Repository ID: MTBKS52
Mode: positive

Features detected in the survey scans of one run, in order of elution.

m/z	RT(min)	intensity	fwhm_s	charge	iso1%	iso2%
562.537	17.55	4.4e1	9	-	-	-
591.560	17.55	4.1e1	7	-	-	-
577.551	17.55	3.6e1	4	-	-	-
548.527	17.55	3.6e1	7	-	-	-
712.687	17.55	2.5e1	7	-	-	-
484.492	17.55	1.9e1	8	-	-	-
509.486	17.56	2.0e1	5	-	-	-
124.095	17.56	1.4e1	4	-	-	-
576.557	17.56	4.5e1	7	-	-	-
568.587	17.56	4.4e1	4	-	-	-
539.539	17.56	2.9e1	4	-	-	-
494.464	17.56	1.8e1	6	-	-	-
506.490	17.56	1.7e1	6	-	-	-
590.564	17.57	5.3e1	7	-	-	-
537.530	17.57	2.4e1	5	-	-	-
215.136	17.57	2.0e1	2	-	-	-
671.637	17.57	1.9e1	4	-	-	-
185.119	17.57	8.1e0	5	-	-	-
481.448	17.57	8.1e0	4	-	-	-
614.563	17.58	4.4e1	13	-	-	-
561.516	17.58	2.9e1	6	-	-	-
720.710	17.58	2.7e1	4	-	-	-
510.506	17.58	2.6e1	4	-	-	-
570.477	17.58	1.8e1	5	-	-	-
466.444	17.58	1.0e1	7	-	-	-
691.693	17.59	2.1e1	6	-	-	-
570.595	17.59	2.0e1	4	-	-	-
365.898	17.59	1.2e1	7	-	-	-
105.959	17.60	4.6e1	14	-	-	-
669.623	17.60	3.3e1	3	-	-	-
635.630	17.61	4.0e1	5	-	-	-
588.568	17.61	3.2e1	4	-	-	-
145.986	17.61	2.8e1	7	-	-	-
197.990	17.61	9.1e0	5	-	-	-
673.652	17.61	3.2e1	4	-	-	-
687.672	17.61	2.1e1	4	-	-	-
524.526	17.62	3.5e1	9	-	-	-
129.991	17.62	3.5e1	4	-	-	-
401.945	17.62	3.2e1	8	-	-	-
546.515	17.62	2.5e1	7	-	-	-
684.627	17.62	2.5e1	4	-	-	-
654.643	17.63	3.5e1	4	-	-	-
642.600	17.63	3.4e1	5	-	-	-
587.529	17.63	3.0e1	3	-	-	-
585.531	17.63	2.9e1	3	-	-	-
902.697	17.63	1.4e1	4	-	-	-
672.630	17.64	3.8e1	6	-	-	-
770.860	17.64	3.8e1	5	-	-	-
716.690	17.64	3.5e1	5	-	-	-
530.466	17.64	1.5e1	4	-	-	-
709.689	17.64	1.5e1	4	-	-	-
749.704	17.64	1.4e1	4	-	-	-
617.579	17.65	4.3e1	4	-	-	-
702.872	17.65	3.8e1	6	-	-	-
718.704	17.65	3.2e1	6	-	-	-
655.597	17.65	3.0e1	4	-	-	-
507.476	17.65	2.1e1	4	-	-	-
630.599	17.66	5.3e1	7	-	-	-
734.796	17.66	5.0e1	5	-	-	-
623.627	17.66	4.3e1	7	-	-	-
809.873	17.66	2.2e1	4	-	-	-
500.514	17.66	1.4e1	7	-	-	-
633.604	17.67	5.1e1	9	-	-	-
553.561	17.67	3.4e1	3	-	-	-
326.879	17.67	1.9e1	6	-	-	-
634.893	17.67	5.1e1	9	-	-	-
469.935	17.67	4.2e1	10	-	-	-
563.535	17.67	4.1e1	5	-	-	-
629.573	17.67	3.9e1	9	-	-	-
719.708	17.67	2.3e1	5	-	-	-
598.850	17.67	1.6e1	4	-	-	-
102.091	17.67	1.5e1	5	-	-	-
124.088	17.67	1.4e1	8	-	-	-
663.477	17.67	1.2e1	6	-	-	-
1110.780	17.67	1.1e1	4	-	-	-
664.682	17.68	5.4e1	3	-	-	-
621.615	17.68	4.9e1	3	-	-	-
616.579	17.68	4.5e1	7	-	-	-
579.558	17.68	4.5e1	6	-	-	-
554.577	17.68	4.1e1	4	-	-	-
802.800	17.68	2.8e1	11	-	-	-
660.633	17.69	4.8e1	6	-	-	-
603.553	17.69	4.3e1	3	-	-	-
617.586	17.69	4.3e1	6	-	-	-
217.116	17.69	2.5e1	6	-	-	-
527.542	17.69	2.0e1	3	-	-	-
632.615	17.70	5.6e1	5	-	-	-
674.664	17.70	5.3e1	3	-	-	-
649.646	17.70	4.5e1	9	-	-	-
661.645	17.70	3.6e1	11	-	-	-
670.644	17.70	3.3e1	5	-	-	-
673.903	17.70	2.3e1	7	-	-	-
569.585	17.70	2.1e1	5	-	-	-
498.511	17.70	2.1e1	5	-	-	-
489.411	17.70	1.3e1	4	-	-	-
751.524	17.70	1.1e1	4	-	-	-
662.661	17.71	5.4e1	15	-	-	-
602.565	17.71	4.8e1	18	-	-	-
562.533	17.71	4.4e1	8	-	-	-
661.631	17.71	4.2e1	5	-	-	-
690.677	17.71	4.0e1	6	1	67	-
551.532	17.71	3.6e1	5	-	-	-
737.694	17.71	2.7e1	5	-	-	-
545.491	17.71	2.5e1	3	-	-	-
692.682	17.72	4.8e1	7	-	-	-
698.677	17.72	3.7e1	3	-	-	-
548.532	17.72	3.6e1	11	-	-	-
539.538	17.72	3.2e1	7	-	-	-
658.632	17.72	4.7e1	12	-	-	-
562.544	17.72	4.3e1	4	-	-	-
600.558	17.72	3.4e1	5	-	-	-
544.483	17.72	1.9e1	3	-	-	-
681.619	17.72	1.9e1	5	-	-	-
215.131	17.72	1.4e1	3	-	-	-
618.595	17.73	5.7e1	8	-	-	-
635.636	17.73	4.5e1	5	-	-	-
552.561	17.73	4.5e1	5	-	-	-
686.655	17.73	3.7e1	7	-	-	-
685.654	17.73	2.5e1	7	-	-	-
679.713	17.73	2.3e1	6	-	-	-
605.576	17.74	5.3e1	13	-	-	-
550.544	17.74	4.8e1	3	-	-	-
637.634	17.74	4.6e1	4	-	-	-
628.588	17.74	3.5e1	4	-	-	-
585.510	17.74	3.0e1	6	-	-	-
406.336	17.74	2.1e1	3	-	-	-
449.377	17.74	1.4e1	4	-	-	-
540.552	17.75	5.5e1	5	-	-	-
579.572	17.75	4.1e1	5	-	-	-
659.625	17.75	3.7e1	3	-	-	-
585.521	17.75	3.5e1	5	-	-	-
571.496	17.75	2.5e1	6	-	-	-
752.700	17.75	1.8e1	5	-	-	-
596.623	17.76	5.6e1	3	1	36	-
568.578	17.76	5.2e1	4	-	-	-
576.554	17.76	4.9e1	3	-	-	-
536.523	17.76	4.8e1	4	-	-	-
652.684	17.76	4.6e1	5	-	-	-
702.683	17.76	3.7e1	7	-	-	-
273.176	17.76	3.7e1	4	-	-	-
587.521	17.76	3.6e1	4	-	-	-
560.518	17.76	2.8e1	8	-	-	-
549.517	17.77	4.2e1	6	-	-	-
615.567	17.77	3.9e1	6	-	-	-
526.542	17.77	3.8e1	5	-	-	-
613.539	17.77	2.9e1	7	-	-	-
547.506	17.77	2.6e1	6	-	-	-
577.547	17.78	4.6e1	6	-	-	-
627.587	17.78	2.7e1	4	-	-	-
599.533	17.78	2.7e1	3	-	-	-
495.471	17.78	2.2e1	7	-	-	-
413.278	17.78	2.1e1	3	-	-	-
493.461	17.78	1.9e1	5	-	-	-
617.575	17.78	4.2e1	2	-	-	-
522.504	17.78	3.3e1	4	-	-	-
662.672	17.79	5.0e1	4	-	-	-
623.628	17.79	4.0e1	4	-	-	-
717.614	17.79	1.8e1	6	-	-	-
711.659	17.80	2.0e1	7	-	-	-
462.828	17.82	5.3e1	2	-	-	-
103.512	17.82	4.3e1	2	-	-	-
109.967	17.82	3.5e1	3	-	-	-
249.891	17.83	5.3e1	3	-	-	-
138.981	17.83	5.3e1	4	-	-	-
139.931	17.83	3.0e1	4	-	-	-
111.525	17.87	1.8e1	5	-	-	-
293.861	17.88	2.9e1	5	-	-	-
102.092	17.88	1.1e1	5	-	-	-
498.688	17.88	8.1e0	4	-	-	-
127.977	17.89	1.1e1	4	-	-	-
379.828	17.89	1.0e1	5	-	-	-
145.935	17.91	3.4e1	6	-	-	-
117.938	17.91	1.6e1	5	-	-	-
130.014	17.91	1.2e1	3	-	-	-
420.796	17.92	3.3e1	7	-	-	-
169.984	17.93	5.2e1	9	-	-	-
112.962	17.93	4.8e1	13	-	-	-
183.992	17.93	4.2e1	4	-	-	-
291.875	17.93	2.3e1	6	-	-	-
199.997	17.93	2.1e1	7	-	-	-
117.960	17.93	1.9e1	3	-	-	-
161.473	17.93	8.1e0	4	-	-	-
115.970	17.94	3.3e1	5	-	-	-
140.965	17.94	3.2e1	5	-	-	-
137.995	17.94	1.8e1	5	-	-	-
451.808	17.94	1.7e1	7	-	-	-
158.011	17.94	1.4e1	4	-	-	-
230.887	17.94	1.4e1	4	-	-	-
443.771	17.94	1.0e1	4	-	-	-
492.752	17.94	1.6e1	4	-	-	-
160.976	17.94	1.4e1	7	-	-	-
105.964	17.94	1.0e1	11	-	-	-
304.896	17.95	4.5e1	12	-	-	-
156.980	17.95	2.9e1	3	-	-	-
263.871	17.96	3.1e1	5	-	-	-
480.736	17.96	2.6e1	4	-	-	-
202.019	17.96	1.3e1	6	-	-	-
100.014	17.96	1.1e1	4	-	-	-
640.646	17.96	8.1e0	5	-	-	-
279.876	17.96	8.1e0	4	-	-	-
